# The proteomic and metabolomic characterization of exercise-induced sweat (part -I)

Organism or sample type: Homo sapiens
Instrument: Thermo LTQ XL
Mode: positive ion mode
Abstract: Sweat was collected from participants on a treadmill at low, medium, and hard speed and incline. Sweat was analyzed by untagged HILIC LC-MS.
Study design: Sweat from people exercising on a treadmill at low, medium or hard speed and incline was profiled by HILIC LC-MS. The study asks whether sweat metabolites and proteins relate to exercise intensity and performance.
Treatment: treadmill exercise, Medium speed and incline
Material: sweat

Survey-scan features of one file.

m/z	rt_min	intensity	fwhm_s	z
75.100	8.45	1.8e5	3	-
251.186	8.51	1.6e5	2	-
86.096	8.52	1.8e5	8	-
75.100	8.54	2.2e5	10	-
87.091	8.56	2.0e5	14	-
90.091	8.58	1.9e5	5	-
86.096	8.64	1.5e5	4	-
186.884	8.65	1.9e5	2	-
251.185	8.67	2.1e5	8	-
72.081	8.74	1.8e5	3	-
186.874	8.75	1.9e5	3	-
73.076	8.78	1.5e5	2	-
86.096	8.80	1.9e5	1	-
87.091	8.81	2.6e5	6	-
86.096	8.84	1.4e5	1	-
90.091	8.85	1.6e5	2	-
186.874	8.86	1.9e5	2	-
86.096	8.89	2.0e5	1	-
186.888	8.95	1.9e5	3	-
75.100	8.95	2.0e5	18	-
86.096	8.97	1.7e5	4	-
90.091	8.98	1.8e5	1	-
251.185	8.99	1.7e5	5	-
72.081	9.01	1.8e5	2	-
251.185	9.01	1.8e5	3	-
90.091	9.02	1.6e5	3	-
139.118	9.04	1.7e5	1	-
75.100	9.07	1.5e5	3	-
86.096	9.12	2.3e5	5	-
251.185	9.13	2.1e5	5	-
90.976	9.13	1.4e5	1	-
75.100	9.14	1.8e5	3	-
186.884	9.19	1.9e5	2	-
75.100	9.20	1.5e5	2	-
186.874	9.21	1.9e5	2	-
86.096	9.25	1.8e5	4	-
116.070	9.26	2.4e5	8	-
90.091	9.27	1.7e5	2	-
75.100	9.28	1.5e5	5	-
100.112	9.31	1.1e6	220	-
87.091	9.31	2.2e5	9	-
86.096	9.32	1.6e5	3	-
90.091	9.32	1.5e5	2	-
186.870	9.37	2.2e5	2	-
251.185	9.38	1.7e5	3	-
186.873	9.40	2.2e5	1	-
86.096	9.43	1.5e5	3	-
75.100	9.43	1.5e5	3	-
90.091	9.48	1.7e5	3	-
116.070	9.49	2.4e5	11	-
87.091	9.49	2.2e5	6	-
251.184	9.49	1.5e5	2	-
186.864	9.52	1.9e5	3	-
87.091	9.56	2.2e5	3	-
75.100	9.57	1.7e5	5	-
186.878	9.57	2.2e5	3	-
251.184	9.57	1.9e5	3	-
86.096	9.58	1.5e5	2	-
86.096	9.62	1.4e5	3	-
75.099	9.63	1.9e5	2	-
124.087	9.64	1.6e5	1	-
87.091	9.66	2.1e5	4	-
116.070	9.68	2.6e5	4	-
90.091	9.69	1.6e5	9	-
90.091	9.73	1.9e5	1	-
116.070	9.77	1.8e5	3	-
90.091	9.78	2.1e5	1	-
251.184	9.80	1.7e5	1	-
186.887	9.82	2.1e5	2	-
186.879	9.83	2.4e5	2	-
73.076	9.84	1.7e5	3	-
87.091	9.84	1.9e5	4	-
87.091	9.89	1.8e5	3	-
86.096	9.93	1.7e5	1	-
186.878	9.96	2.4e5	1	-
116.070	10.00	2.3e5	8	-
87.091	10.01	2.5e5	2	-
90.091	10.02	1.6e5	2	-
75.100	10.05	1.9e5	5	-
195.122	10.06	3.1e5	10	-
90.091	10.07	1.7e5	3	-
86.096	10.14	1.6e5	3	-
186.869	10.16	2.7e5	2	-
86.096	10.18	1.5e5	1	-
251.185	10.21	1.4e5	1	-
90.090	10.23	1.5e5	1	-
75.100	10.26	1.6e5	3	-
87.091	10.26	2.2e5	3	-
86.096	10.27	1.9e5	2	-
186.858	10.28	2.1e5	1	-
86.096	10.34	1.7e5	3	-
251.185	10.36	1.9e5	3	-
75.099	10.36	1.8e5	1	-
86.096	10.39	1.7e5	2	-
186.850	10.42	1.4e5	2	-
186.873	10.47	2.2e5	1	-
116.070	10.48	2.6e5	3	-
186.878	10.49	2.1e5	1	-
251.185	10.52	2.1e5	2	-
76.039	10.54	2.3e5	8	-
75.100	10.57	1.4e5	2	-
166.086	10.58	2.2e5	4	-
86.096	10.58	2.1e5	6	-
86.096	10.62	2.3e5	1	-
73.076	10.64	1.7e5	2	-
186.877	10.65	2.5e5	2	-
88.075	10.67	5.6e5	48	-
74.060	10.67	3.2e5	4	-
86.096	10.68	1.9e5	3	-
115.086	10.68	4.2e5	1	-
195.122	10.69	2.6e5	20	-
195.123	10.75	2.8e5	5	-
186.886	10.75	2.0e5	3	-
73.076	10.77	1.8e5	1	-
72.080	10.78	2.0e5	4	-
61.039	10.79	5.3e5	3	-
132.101	10.79	2.3e6	5	-
115.086	10.81	3.8e5	6	-
86.096	10.81	3.1e5	10	-
186.877	10.84	2.3e5	2	-
213.018	10.85	3.0e5	13	-
171.992	10.85	2.0e5	3	-
125.986	10.86	1.7e6	12	-
167.012	10.87	4.7e6	12	1
186.866	10.87	2.0e5	1	-
115.086	10.87	1.8e5	2	-
255.944	10.88	2.6e5	5	-
186.889	10.88	1.9e5	2	-
150.058	10.89	3.1e5	1	-
166.086	10.89	3.5e5	3	-
186.869	10.89	2.3e5	2	-
83.060	10.90	2.0e5	1	-
72.081	10.90	2.1e5	1	-
115.086	10.92	4.6e5	1	-
195.122	10.92	2.4e5	8	-
150.058	10.93	1.5e5	1	-
186.862	10.97	2.3e5	1	-
94.062	10.98	1.7e5	2	-
186.877	10.99	2.6e5	3	-
195.123	11.01	2.0e5	3	-
94.062	11.05	1.6e5	2	-
171.149	11.07	1.5e5	2	-
72.080	11.08	1.9e5	2	-
195.123	11.17	2.4e5	1	-
115.086	11.18	2.6e5	4	-
72.081	11.18	2.4e5	6	-
186.870	11.19	2.1e5	1	-
83.060	11.20	1.7e5	3	-
195.122	11.21	2.1e5	5	-
132.102	11.22	2.7e6	9	1
115.086	11.25	4.6e5	2	-
61.039	11.26	4.9e5	2	-
186.869	11.28	2.3e5	3	-
124.100	11.29	8.5e5	3	-
94.062	11.29	3.2e5	3	-
166.086	11.29	2.9e5	19	-
150.058	11.29	2.1e5	6	-
122.085	11.29	2.1e5	2	-
195.124	11.29	1.6e5	2	-
186.858	11.31	1.8e5	1	-
74.060	11.33	1.8e5	2	-
115.086	11.36	4.7e5	1	-
186.885	11.36	2.4e5	1	-
61.039	11.37	5.4e5	3	-
124.100	11.38	7.2e5	23	-
72.081	11.38	1.9e5	5	-
186.858	11.40	2.3e5	1	-
72.081	11.45	1.8e5	4	-
186.882	11.45	2.3e5	2	-
195.122	11.46	1.8e5	2	-
115.086	11.46	2.1e5	2	-
139.119	11.47	1.3e6	4	-
74.060	11.47	1.7e5	1	-
83.060	11.48	1.8e5	4	-
122.085	11.49	1.6e5	2	-
74.060	11.49	2.0e5	1	-
186.866	11.52	2.6e5	2	-
125.986	11.54	2.5e5	3	-
166.086	11.55	2.3e5	2	-
83.060	11.58	2.2e5	4	-
61.039	11.58	3.7e5	10	-
92.110	11.59	2.0e5	2	-
74.060	11.59	2.9e5	8	-
125.986	11.60	2.2e5	2	-
186.869	11.61	2.5e5	2	-
195.122	11.62	1.8e5	3	-
186.878	11.65	2.1e5	1	-
186.881	11.67	2.5e5	2	-
83.060	11.67	1.5e5	1	-
166.086	11.67	1.9e5	1	-
74.060	11.70	2.4e5	3	-
92.110	11.70	1.9e5	2	-
122.085	11.71	3.2e5	8	-
166.086	11.73	2.4e5	2	-
83.060	11.73	2.6e5	6	-
74.060	11.75	1.5e5	2	-
166.086	11.75	2.1e5	2	-
70.065	11.79	1.5e5	2	-
91.052	11.83	1.5e5	2	-
92.110	11.84	1.6e5	2	-
150.058	11.85	1.9e5	1	-
94.062	11.86	7.6e5	11	-
120.065	11.87	1.4e5	1	-
83.060	11.87	2.4e5	3	-
72.081	11.87	2.2e5	7	-
122.084	11.88	7.4e5	14	-
195.122	11.89	1.8e5	2	-
176.113	11.91	2.4e5	2	-
186.877	11.92	2.7e5	1	-
93.065	11.92	2.2e5	2	-
90.055	11.93	4.0e6	18	-
86.096	11.93	4.4e5	6	-
74.060	11.94	2.3e5	11	-
195.122	11.94	1.7e5	2	-
106.050	11.95	1.5e5	1	-
83.060	11.97	1.9e5	4	-
72.081	11.97	1.9e5	1	-
186.878	11.97	2.6e5	2	-
70.065	12.00	1.7e5	3	-
120.065	12.02	2.9e5	12	-
106.049	12.02	1.7e5	4	-
132.102	12.02	3.6e6	3	1
118.086	12.02	1.4e6	8	-
76.039	12.02	1.1e6	19	-
166.086	12.02	6.5e5	6	-
116.070	12.02	1.8e6	16	-
150.058	12.02	4.0e5	6	-
60.057	12.03	5.3e5	142	-
186.871	12.05	2.5e5	1	-
83.060	12.10	2.5e5	2	-
70.065	12.10	1.7e5	1	-
72.081	12.13	1.4e5	2	-
120.065	12.16	2.4e5	7	-
186.871	12.17	2.2e5	2	-
124.100	12.20	2.1e5	2	-
195.124	12.24	1.6e5	3	-
124.100	12.25	1.8e5	5	-
105.042	12.27	5.8e5	2	-
70.065	12.30	1.8e5	7	-
120.065	12.32	1.8e5	2	-
73.076	12.33	1.5e5	1	-
186.856	12.35	2.1e5	2	-
72.080	12.35	1.8e5	1	-
70.065	12.35	2.1e5	6	-
186.869	12.36	2.4e5	1	-
186.877	12.41	2.0e5	2	-
94.062	12.42	1.7e5	1	-
87.092	12.45	1.5e5	1	-
186.875	12.48	2.7e5	3	-
139.119	12.52	2.5e5	19	-
86.096	12.52	2.4e5	4	-
102.127	12.52	3.2e6	1	-
105.042	12.54	2.3e5	5	-
102.127	12.56	3.1e6	1	-
74.096	12.60	1.2e7	1	1
79.989	12.61	1.6e5	2	-
105.042	12.62	2.1e5	4	-
86.096	12.63	2.4e5	16	-
186.868	12.64	2.0e5	2	-
70.065	12.65	1.8e5	3	-
251.185	12.67	1.8e5	3	-
87.091	12.67	1.5e5	2	-
72.080	12.67	1.8e5	2	-
186.874	12.68	1.7e5	1	-
251.185	12.70	2.0e5	1	-
186.864	12.70	1.8e5	2	-
195.122	12.70	2.7e5	53	-
105.042	12.70	1.7e5	2	-
76.039	12.71	1.8e5	2	-
90.091	12.73	1.7e5	2	-
75.100	12.75	2.2e5	10	-
90.091	12.77	1.7e5	3	-
251.185	12.79	1.8e5	4	-
166.086	12.83	1.9e5	2	-
76.039	12.86	2.2e5	8	-
105.041	12.86	1.9e5	3	-
186.874	12.86	1.8e5	3	-
251.185	12.87	2.2e5	6	-
73.076	12.87	1.6e5	4	-
70.065	12.90	2.0e5	3	-
87.091	12.93	1.8e5	6	-
76.039	12.94	1.7e5	5	-
75.100	12.95	2.1e5	4	-
70.065	12.97	1.4e5	2	-
251.185	12.97	1.5e5	2	-
186.870	12.98	2.0e5	1	-
90.091	13.00	2.1e5	6	-
139.119	13.00	1.6e5	6	-
72.081	13.00	1.9e5	6	-
124.087	13.00	1.7e5	7	-
186.873	13.02	2.1e5	2	-
86.096	13.03	1.6e5	7	-
90.091	13.06	1.8e5	2	-
87.091	13.11	1.6e5	3	-
124.086	13.12	1.6e5	3	-
139.118	13.18	1.5e5	2	-
73.076	13.18	1.6e5	2	-
75.100	13.20	1.8e5	27	-
79.989	13.21	1.8e5	4	-
90.091	13.21	1.5e5	4	-
86.096	13.22	1.9e5	12	-
102.128	13.26	1.6e5	3	-
105.042	13.26	1.4e5	2	-
87.091	13.26	1.5e5	1	-
251.185	13.27	2.2e5	8	-
139.119	13.28	1.6e5	4	-
79.989	13.29	1.9e5	2	-
122.084	13.29	1.7e5	7	-
124.086	13.30	1.5e5	2	-
86.096	13.32	1.9e5	6	-
102.128	13.33	1.6e5	5	-
251.185	13.33	1.6e5	5	-
186.859	13.34	1.6e5	2	-
76.039	13.34	1.5e5	3	-
87.091	13.36	1.7e5	4	-
122.084	13.37	1.9e5	5	-
90.091	13.37	1.6e5	5	-
186.860	13.38	1.9e5	2	-
79.990	13.39	1.7e5	1	-
83.060	13.40	1.5e5	1	-
124.087	13.41	1.7e5	6	-
79.990	13.44	1.7e5	3	-
186.884	13.44	1.5e5	2	-
102.127	13.48	1.9e5	1	-
90.091	13.48	1.8e5	1	-
87.092	13.48	1.5e5	5	-
122.084	13.49	1.4e5	4	-
79.990	13.50	1.8e5	2	-
122.084	13.53	1.4e5	3	-
105.042	13.53	1.7e5	1	-
186.880	13.53	1.5e5	1	-
124.087	13.54	1.7e5	7	-
87.091	13.55	1.5e5	1	-
251.184	13.63	2.1e5	2	-
86.096	13.63	1.6e5	10	-
87.091	13.63	1.5e5	6	-
79.990	13.64	1.7e5	6	-
186.862	13.65	1.6e5	1	-
124.086	13.66	2.1e5	5	-
75.100	13.67	1.8e5	15	-
251.184	13.67	1.7e5	4	-
186.884	13.70	1.7e5	1	-
90.091	13.72	1.5e5	2	-
87.091	13.72	1.6e5	4	-
75.099	13.73	1.4e5	6	-
79.989	13.74	1.9e5	10	-
186.887	13.77	1.6e5	2	-
186.874	13.80	2.1e5	1	-
186.867	13.84	1.8e5	3	-
86.096	13.90	1.6e5	9	-
75.100	13.92	1.7e5	6	-
87.092	13.93	1.4e5	2	-
86.096	13.94	1.5e5	4	-
186.867	13.95	1.6e5	2	-
75.100	14.04	1.5e5	5	-
273.168	14.16	1.5e5	1	-
186.874	14.20	1.9e5	2	-
70.065	14.21	1.5e5	1	-
186.881	14.25	1.7e5	2	-
273.168	14.26	1.9e5	2	-
105.042	14.28	1.8e5	7	-
273.168	14.31	1.7e5	3	-
86.096	14.32	1.6e5	8	-
105.042	14.39	2.5e5	8	-
186.879	14.42	1.6e5	1	-
273.166	14.47	2.1e5	2	-
195.122	14.49	1.4e5	6	-
86.096	14.53	1.4e5	13	-
186.875	14.55	1.5e5	2	-
195.123	14.55	1.6e5	10	-
105.042	14.57	1.7e5	8	-
83.060	14.57	1.6e5	2	-
273.168	14.61	2.5e5	7	-
75.100	14.62	1.5e5	2	-
273.167	14.79	2.4e5	2	-
86.096	14.82	1.5e5	2	-
186.885	14.85	1.7e5	1	-
186.857	14.90	1.4e5	1	-
74.060	14.91	1.6e5	8	-
186.890	14.91	1.5e5	3	-
217.104	14.97	1.6e5	4	-
74.060	14.98	1.9e5	10	-
186.864	14.99	1.6e5	1	-
83.060	15.00	1.5e5	3	-
273.167	15.00	2.4e5	7	-
186.865	15.06	1.4e5	1	-
186.876	15.10	1.7e5	3	-
124.087	15.12	1.5e5	3	-
273.167	15.16	2.6e5	3	-
86.096	15.19	1.7e5	5	-
186.876	15.21	1.4e5	1	-
124.087	15.22	1.7e5	22	-
186.872	15.24	1.5e5	1	-
273.168	15.25	3.4e5	1	-
217.104	15.26	1.8e5	6	-
273.165	15.28	1.7e5	1	-
83.060	15.30	1.5e5	1	-
273.167	15.36	2.8e5	3	-
186.871	15.37	1.4e5	1	-
186.877	15.38	1.5e5	2	-
